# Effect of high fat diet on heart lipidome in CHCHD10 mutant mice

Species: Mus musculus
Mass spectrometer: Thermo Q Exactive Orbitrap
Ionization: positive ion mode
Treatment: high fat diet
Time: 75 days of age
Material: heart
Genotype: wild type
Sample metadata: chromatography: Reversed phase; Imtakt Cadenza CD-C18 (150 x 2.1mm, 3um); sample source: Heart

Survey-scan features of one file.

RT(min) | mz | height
25.78 | 619.602 | 1.8e6
25.78 | 1019.896 | 4.6e5
25.80 | 897.824 | 2.2e6
25.80 | 993.881 | 1.2e6
25.80 | 808.811 | 8.2e5
25.80 | 976.964 | 4.0e5
25.80 | 913.799 | 3.4e5
25.80 | 1073.018 | 3.1e5
25.82 | 962.910 | 6.6e6
25.82 | 593.587 | 1.9e6
25.82 | 967.865 | 8.6e5
25.82 | 1047.003 | 3.4e5
25.84 | 866.854 | 3.4e6
25.84 | 871.809 | 1.1e6
25.84 | 565.555 | 5.8e5
25.84 | 874.854 | 4.4e5
25.86 | 937.899 | 1.3e6
25.88 | 996.932 | 1.3e6
25.88 | 912.876 | 4.7e5
25.90 | 1022.948 | 5.8e5
25.90 | 848.843 | 5.7e5
25.90 | 1028.956 | 3.6e5
25.92 | 951.915 | 3.8e5
25.94 | 1002.941 | 9.1e5
25.98 | 976.926 | 8.7e5
26.00 | 998.945 | 4.4e5
26.04 | 972.933 | 1.3e6
26.06 | 946.917 | 2.8e6
26.06 | 951.872 | 7.1e5
26.06 | 1042.973 | 6.2e5
26.06 | 888.875 | 5.9e5
26.08 | 862.859 | 1.2e6
26.08 | 647.634 | 6.2e5
26.10 | 1016.958 | 1.5e6
26.13 | 920.901 | 2.9e6
26.13 | 925.857 | 9.3e5
26.15 | 836.843 | 5.9e5
26.15 | 621.619 | 4.7e5
26.17 | 990.942 | 1.4e6
26.17 | 894.886 | 1.2e6
26.17 | 899.841 | 4.1e5
26.21 | 965.931 | 3.8e5
26.29 | 924.875 | 2.9e5
26.39 | 890.891 | 4.3e5
26.39 | 1097.022 | 3.5e5
26.42 | 974.949 | 5.3e5
26.44 | 1123.039 | 4.7e5
26.44 | 1044.989 | 3.0e5
26.48 | 948.933 | 6.8e5
26.52 | 1018.973 | 3.1e5
26.79 | 1125.054 | 1.1e6
26.81 | 1151.069 | 4.2e5
26.81 | 1099.038 | 3.8e5
27.19 | 1153.085 | 7.7e5
27.19 | 1127.070 | 7.0e5
27.36 | 365.106 | 3.8e5
27.38 | 553.391 | 5.3e5
27.40 | 907.773 | 9.6e5
27.40 | 905.758 | 8.3e5
27.40 | 881.758 | 6.3e5
27.40 | 879.742 | 5.4e5
27.40 | 903.744 | 3.6e5
27.40 | 447.904 | 3.0e5
27.42 | 395.411 | 6.3e5
27.42 | 566.889 | 5.6e5
27.42 | 393.298 | 5.5e5
27.42 | 993.953 | 5.5e5
27.42 | 634.877 | 4.4e5
27.44 | 497.480 | 9.0e5
27.44 | 430.914 | 8.3e5
27.44 | 331.989 | 7.2e5
27.44 | 362.926 | 5.6e5
27.44 | 498.902 | 5.6e5
27.44 | 702.864 | 4.7e5
27.44 | 770.852 | 3.6e5
27.44 | 838.840 | 2.9e5
27.48 | 776.592 | 5.9e5
27.48 | 608.877 | 3.3e5
27.50 | 931.709 | 9.0e5
27.50 | 409.271 | 3.6e5
27.52 | 932.310 | 8.3e5
27.52 | 1164.384 | 6.7e5
27.52 | 935.308 | 3.8e5
27.52 | 1118.748 | 3.5e5
27.52 | 1116.892 | 3.3e5
27.54 | 902.815 | 2.2e6
27.54 | 921.730 | 1.0e6
27.54 | 923.745 | 1.0e6
27.54 | 1164.634 | 9.7e5
27.54 | 897.729 | 8.7e5
27.54 | 895.715 | 7.9e5
27.54 | 932.511 | 6.7e5
27.54 | 919.714 | 5.4e5
27.54 | 935.108 | 5.3e5
27.54 | 777.260 | 4.5e5
27.54 | 1168.633 | 4.4e5
27.54 | 776.425 | 4.1e5
27.54 | 1164.133 | 3.9e5
27.54 | 869.699 | 3.5e5
27.54 | 934.908 | 3.4e5
27.54 | 824.553 | 3.2e5
27.54 | 1119.034 | 3.1e5
27.54 | 1169.134 | 3.0e5
27.56 | 758.569 | 6.7e6
27.56 | 836.614 | 5.8e6
27.56 | 768.553 | 4.1e6
27.56 | 876.800 | 2.2e6
27.56 | 900.800 | 2.1e6
27.56 | 874.785 | 1.9e6
27.56 | 734.569 | 1.8e6
27.56 | 814.630 | 1.6e6
27.56 | 931.909 | 1.4e6
27.56 | 932.109 | 1.3e6
27.56 | 776.558 | 1.3e6
27.56 | 748.527 | 8.8e5
27.56 | 812.655 | 8.4e5
27.56 | 744.553 | 7.5e5
27.56 | 776.926 | 7.2e5
27.56 | 848.769 | 6.8e5
27.56 | 731.605 | 6.8e5
27.56 | 872.769 | 6.7e5
27.56 | 790.574 | 5.3e5
27.56 | 856.581 | 4.6e5
27.56 | 766.574 | 4.5e5
27.56 | 926.815 | 4.0e5
27.56 | 858.596 | 3.9e5
27.56 | 1116.605 | 3.8e5
27.56 | 848.555 | 3.4e5
27.56 | 1116.749 | 3.4e5
27.56 | 785.649 | 3.4e5
27.58 | 792.553 | 4.6e6
27.58 | 794.566 | 1.9e6
27.58 | 787.664 | 1.9e6
27.58 | 759.636 | 1.3e6
27.58 | 599.503 | 1.2e6
27.58 | 898.785 | 1.2e6
27.58 | 766.536 | 9.4e5
27.58 | 764.521 | 9.3e5
27.58 | 792.589 | 9.2e5
27.58 | 790.536 | 9.2e5
27.58 | 850.784 | 7.9e5
27.58 | 813.688 | 7.2e5
27.58 | 752.558 | 7.1e5
27.58 | 627.534 | 6.5e5
27.58 | 904.590 | 6.3e5
27.58 | 794.604 | 5.8e5
27.58 | 703.574 | 5.6e5
27.58 | 750.541 | 5.3e5
27.58 | 931.507 | 5.0e5
27.58 | 774.541 | 4.7e5
27.58 | 922.785 | 4.6e5
27.58 | 924.799 | 4.6e5
27.58 | 1118.890 | 4.2e5
27.58 | 796.630 | 4.1e5
27.58 | 780.552 | 3.9e5
27.58 | 927.817 | 3.8e5
27.58 | 1117.033 | 3.6e5
27.58 | 896.768 | 3.6e5
27.58 | 1121.176 | 3.4e5
27.58 | 1119.177 | 3.4e5
27.58 | 814.532 | 3.2e5
27.58 | 801.683 | 3.2e5
27.58 | 797.587 | 3.2e5
27.58 | 779.257 | 3.1e5
27.60 | 928.831 | 4.5e5
27.60 | 804.552 | 4.0e5
27.60 | 524.371 | 3.6e5
27.62 | 832.583 | 2.3e6
27.62 | 828.550 | 9.0e5
27.62 | 844.524 | 3.0e5
27.64 | 830.569 | 2.6e6
27.64 | 756.553 | 4.2e5
27.64 | 788.521 | 3.2e5
